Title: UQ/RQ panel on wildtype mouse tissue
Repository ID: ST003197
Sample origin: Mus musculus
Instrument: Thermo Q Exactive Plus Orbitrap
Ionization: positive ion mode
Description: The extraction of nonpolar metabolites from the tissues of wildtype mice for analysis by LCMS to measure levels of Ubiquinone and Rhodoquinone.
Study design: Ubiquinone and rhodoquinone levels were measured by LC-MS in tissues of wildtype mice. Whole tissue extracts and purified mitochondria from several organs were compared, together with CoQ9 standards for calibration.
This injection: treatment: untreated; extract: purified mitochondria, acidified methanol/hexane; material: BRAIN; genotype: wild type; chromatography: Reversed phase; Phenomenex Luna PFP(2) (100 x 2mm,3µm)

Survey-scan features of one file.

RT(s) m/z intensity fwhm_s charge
56 849.556 4.9e4 3 -
56 844.536 9.8e4 4 -
56 749.541 6.8e4 8 -
56 834.258 4.7e4 2 -
56 700.530 4.0e4 3 -
56 760.809 1.5e5 1 -
56 861.503 6.8e4 2 -
56 805.554 4.9e4 1 -
56 875.493 4.7e4 1 -
57 816.539 7.7e4 2 -
57 822.545 6.1e4 2 -
57 878.543 4.5e4 1 -
57 892.506 5.3e4 2 -
57 908.519 4.3e4 2 -
57 853.490 4.1e4 1 -
57 903.570 5.3e4 2 -
57 751.548 8.1e4 12 -
57 882.510 5.3e4 1 -
57 845.538 4.6e4 1 -
57 820.584 7.8e4 6 -
57 892.494 6.2e4 8 -
57 912.548 6.1e4 3 -
57 864.515 4.4e4 1 -
57 862.521 5.8e4 4 -
57 784.042 4.6e4 5 -
58 804.566 1.2e5 14 -
58 886.546 8.7e4 2 -
58 765.522 5.3e4 5 -
58 844.548 1.1e5 1 -
58 890.462 6.7e4 3 -
58 863.511 4.4e4 3 -
58 889.578 1.1e5 13 -
58 907.600 5.4e4 1 -
58 869.491 4.5e4 1 -
58 802.567 9.6e4 1 -
58 772.580 1.5e5 19 -
58 749.543 7.3e4 1 -
58 845.530 6.2e4 1 -
58 875.730 5.8e4 11 -
58 878.543 4.7e4 1 -
59 834.258 4.6e4 3 -
59 828.542 5.8e4 1 1
59 861.493 5.6e4 1 -
59 844.542 1.0e5 4 -
59 824.611 6.7e4 2 -
59 875.498 5.8e4 2 -
59 776.266 4.7e4 4 -
59 850.556 8.2e4 3 -
59 882.512 5.1e4 2 -
59 822.548 5.8e4 2 -
59 788.044 4.1e4 5 -
60 761.039 5.6e4 5 -
60 849.552 5.2e4 1 -
60 878.529 4.1e4 1 -
60 773.573 6.0e4 3 -
60 721.555 1.4e5 6 -
60 692.522 6.4e4 18 -
60 903.569 6.0e4 2 -
60 848.561 9.0e4 3 -
60 877.545 7.8e4 4 -
61 845.532 6.4e4 4 -
61 846.522 4.7e4 1 -
61 903.579 5.5e4 1 -
61 829.542 4.2e4 1 -
62 942.488 5.0e4 8 -
62 850.551 8.6e4 1 -
62 863.512 5.0e4 1 -
62 852.497 7.8e4 1 -
62 773.571 6.0e4 2 -
62 822.548 5.7e4 1 -
62 912.551 4.8e4 3 -
62 817.551 5.0e4 5 -
62 738.581 9.6e4 15 -
62 735.846 7.2e4 5 -
62 925.511 6.8e4 27 -
62 788.042 5.3e4 3 -
62 941.485 7.7e4 32 -
62 828.543 6.8e4 3 -
62 688.520 5.7e4 3 1
62 821.568 4.9e4 2 -
62 776.265 4.3e4 2 -
62 784.044 5.1e4 3 -
62 824.620 6.4e4 5 -
62 854.557 5.6e4 3 -
62 803.552 4.4e4 1 -
63 678.477 4.3e4 4 -
63 761.039 4.6e4 1 -
63 890.462 5.7e4 3 1
63 874.496 8.5e4 16 1
63 851.535 4.4e4 1 -
63 903.571 5.9e4 2 -
63 818.552 7.1e4 1 -
64 878.536 4.9e4 5 -
64 773.559 5.0e4 4 -
64 864.511 4.4e4 2 -
64 644.493 7.6e4 3 -
64 738.585 8.7e4 1 -
64 848.569 9.3e4 2 -
64 761.818 8.6e4 5 -
64 810.914 6.3e4 1 -
64 761.039 5.2e4 1 -
64 735.785 4.7e4 4 -
64 881.516 4.6e4 1 -
64 851.534 4.2e4 1 -
65 862.524 6.0e4 1 -
65 854.561 4.7e4 1 -
65 804.567 1.0e5 4 -
65 803.558 5.0e4 2 -
65 634.453 4.6e4 5 -
65 892.500 5.0e4 1 -
65 600.472 4.8e4 1 -
65 854.546 4.6e4 1 -
65 874.485 7.8e4 1 -
65 822.547 5.9e4 3 -
65 721.556 1.4e5 32 -
65 861.505 8.4e4 5 -
65 828.537 6.8e4 8 -
65 890.464 6.3e4 1 -
65 877.546 7.6e4 6 -
65 853.496 5.1e4 6 -
65 918.534 4.5e4 1 -
65 850.546 7.4e4 1 -
65 773.572 5.9e4 2 -
66 820.581 8.1e4 1 -
66 805.562 6.9e4 6 -
66 868.485 6.7e4 9 -
66 803.567 6.4e4 1 -
66 861.634 6.4e4 1 -
66 900.559 5.0e4 6 -
66 849.549 4.9e4 2 -
66 912.555 4.8e4 2 -
66 890.454 4.6e4 1 -
66 942.488 4.1e4 2 -
66 818.538 6.6e4 3 -
66 844.541 1.0e5 4 -
66 761.039 5.2e4 2 -
66 803.559 6.7e4 4 -
66 881.515 5.4e4 3 -
66 600.468 7.2e4 2 1
66 824.610 6.1e4 1 -
66 892.492 6.0e4 1 -
66 850.560 8.4e4 1 -
67 802.568 9.2e4 16 -
67 830.557 8.3e4 16 -
67 804.565 1.0e5 6 -
67 820.584 5.8e4 0 -
67 749.572 6.0e4 1 -
67 903.573 5.8e4 11 -
67 773.560 5.0e4 2 -
67 877.538 5.7e4 1 -
67 890.450 4.1e4 1 -
67 687.200 4.1e4 4 -
67 818.556 6.2e4 1 -
67 784.044 4.4e4 5 -
67 852.502 9.3e4 3 -
68 861.491 8.2e4 2 -
68 824.622 4.2e4 2 -
68 822.544 5.8e4 1 -
68 861.631 6.4e4 9 -
68 918.540 4.7e4 1 -
68 760.809 1.6e5 1 -
68 844.540 1.3e5 5 1
68 875.730 5.4e4 7 -
69 848.571 9.2e4 1 -
69 863.514 5.1e4 3 -
69 849.556 5.1e4 2 -
69 833.239 4.1e4 1 -
69 605.540 7.8e4 1 -
69 862.521 5.7e4 5 -
69 907.608 4.5e4 1 -
69 822.528 6.8e4 1 -
69 890.462 6.2e4 4 -
69 818.555 5.1e4 1 -
69 742.534 4.4e4 1 -
69 824.604 5.7e4 1 -
69 772.069 4.0e4 1 -
69 889.578 9.3e4 3 -
69 877.549 7.0e4 3 -
70 773.556 4.1e4 1 -
70 820.584 7.9e4 4 -
70 765.520 4.3e4 2 -
70 767.052 4.1e4 4 -
70 852.502 8.4e4 13 -
70 869.491 4.6e4 5 -
70 760.809 1.5e5 1 -
70 881.511 4.2e4 1 -
70 775.035 4.2e4 1 -
70 852.493 8.7e4 2 -
70 851.538 4.8e4 1 -
70 749.546 5.9e4 2 -
71 850.551 8.4e4 3 -
71 890.462 6.0e4 2 -
71 912.554 4.3e4 1 -
71 685.203 8.5e4 205 -
71 862.512 8.2e4 1 -
71 854.561 4.5e4 1 -
71 892.493 5.9e4 2 -
71 814.688 1.1e5 1 -
71 817.550 5.5e4 7 -
71 918.544 4.4e4 2 -
